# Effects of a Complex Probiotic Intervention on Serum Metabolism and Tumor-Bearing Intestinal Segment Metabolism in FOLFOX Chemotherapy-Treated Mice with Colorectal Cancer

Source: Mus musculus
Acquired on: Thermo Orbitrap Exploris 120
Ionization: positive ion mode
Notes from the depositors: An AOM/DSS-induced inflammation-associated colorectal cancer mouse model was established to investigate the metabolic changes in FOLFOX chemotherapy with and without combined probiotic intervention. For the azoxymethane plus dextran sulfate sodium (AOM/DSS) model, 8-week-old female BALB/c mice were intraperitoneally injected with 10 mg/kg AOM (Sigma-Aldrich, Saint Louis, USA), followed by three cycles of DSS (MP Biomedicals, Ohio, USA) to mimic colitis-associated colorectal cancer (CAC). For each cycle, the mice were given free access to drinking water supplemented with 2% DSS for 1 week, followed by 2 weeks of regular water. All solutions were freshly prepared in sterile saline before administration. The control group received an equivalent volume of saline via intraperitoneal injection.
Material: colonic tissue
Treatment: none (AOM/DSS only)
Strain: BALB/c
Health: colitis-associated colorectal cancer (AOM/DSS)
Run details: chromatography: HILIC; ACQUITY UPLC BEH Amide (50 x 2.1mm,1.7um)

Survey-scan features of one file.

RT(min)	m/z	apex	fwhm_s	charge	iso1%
0.31	771.515	3.3e6	2	-	-
0.31	231.170	3.2e6	2	-	-
0.31	300.290	3.1e6	6	-	-
0.33	74.096	1.8e7	12	-	-
0.33	259.151	3.8e6	3	-	-
0.33	341.209	3.7e6	7	-	-
0.34	191.081	4.3e7	5	1	11
0.35	467.215	4.1e6	5	1	27
0.36	217.154	1.1e7	5	1	10
0.36	189.123	9.9e6	4	1	10
0.36	247.165	5.7e6	5	-	-
0.36	387.250	3.1e6	5	1	27
0.37	74.096	1.5e7	4	-	-
0.37	267.134	1.0e7	5	1	14
0.37	223.154	5.7e6	5	1	11
0.38	203.139	2.9e7	4	1	10
0.38	173.071	2.4e7	4	1	11
0.38	104.070	2.1e7	2	1	5
0.38	265.121	4.7e6	4	1	11
0.38	235.111	3.3e6	4	-	-
0.38	346.233	2.9e6	5	1	12
0.39	233.149	3.6e7	3	1	11
0.39	253.118	1.3e7	3	1	13
0.39	175.086	5.4e6	3	1	11
0.39	243.170	5.1e6	3	-	-
0.39	358.368	4.3e6	3	1	24
0.40	445.233	1.9e7	3	1	26
0.40	415.223	1.3e7	3	1	25
0.40	370.277	9.2e6	2	1	22
0.40	766.559	9.0e6	2	1	47
0.40	134.081	8.1e6	3	-	-
0.40	330.337	5.8e6	3	1	21
0.40	219.134	5.7e6	4	1	9
0.40	490.291	5.4e6	3	1	29
0.40	209.138	5.3e6	3	-	-
0.40	372.293	3.9e6	3	-	-
0.40	435.287	3.2e6	2	1	23
0.40	332.218	3.1e6	3	-	-
0.41	344.262	1.2e7	3	1	21
0.41	409.271	1.2e7	3	1	22
0.41	90.055	9.0e6	3	-	-
0.42	274.273	6.0e8	3	1	17
0.42	318.300	9.3e6	2	1	20
0.42	359.219	2.9e6	3	1	29
0.44	205.118	3.6e6	3	-	-
0.45	175.107	2.0e7	3	1	7
0.45	437.302	9.6e6	3	1	25
0.46	123.055	2.3e8	3	1	6
0.46	195.122	3.1e7	3	1	8
0.46	217.104	1.4e7	3	1	8
0.46	240.180	7.3e6	3	1	10
0.46	127.080	5.6e6	3	-	-
0.46	283.128	5.4e6	3	-	-
0.46	233.078	4.4e6	3	-	-
0.46	212.149	3.0e6	3	-	-
0.47	239.149	1.2e7	3	1	11
0.47	411.287	8.8e6	3	1	22
0.47	363.082	4.2e6	3	1	16
0.47	256.175	4.1e6	3	1	10
0.47	151.096	3.8e6	3	-	-
0.47	284.206	3.5e6	3	1	13
0.47	261.131	3.0e6	3	-	-
0.48	161.092	2.3e7	3	1	7
0.48	120.065	9.3e6	3	-	-
0.49	300.289	1.1e7	3	1	19
0.49	282.279	6.0e6	3	1	18
0.49	300.201	4.0e6	3	1	13
0.49	283.175	3.8e6	3	1	13
0.50	191.102	1.3e7	5	1	8
0.51	344.228	6.6e6	3	1	15
0.51	227.175	4.3e6	3	1	13
0.51	398.290	3.9e6	7	1	24
0.51	205.118	3.9e6	3	1	8
0.51	274.176	3.8e6	3	1	14
0.52	187.108	4.7e6	3	1	9
0.54	388.254	6.9e6	3	1	18
0.54	716.567	4.0e6	3	1	43
0.54	201.123	3.2e6	3	-	-
0.55	244.263	4.6e6	3	-	-
0.55	86.060	4.2e6	4	-	-
0.55	111.055	3.2e6	8	1	5
0.56	74.096	1.8e7	7	-	-
0.56	147.076	1.2e7	4	1	6
0.56	177.087	1.1e7	3	-	-
0.56	432.280	6.0e6	3	1	19
0.56	102.128	5.4e6	19	-	-
0.57	816.589	1.5e7	3	1	50
0.57	854.569	1.5e7	2	1	57
0.57	886.631	8.4e6	3	-	-
0.57	856.582	8.1e6	3	1	45
0.57	878.569	6.7e6	3	1	59
0.57	214.253	6.3e6	2	-	-
0.57	298.096	4.9e6	2	-	-
0.57	882.599	4.7e6	3	-	-
0.57	848.655	3.0e6	2	-	-
0.58	834.599	9.5e7	3	1	52
0.58	766.573	7.2e7	3	1	49
0.58	794.604	7.1e7	3	1	49
0.58	790.573	3.4e7	3	1	52
0.58	792.589	3.3e7	3	1	55
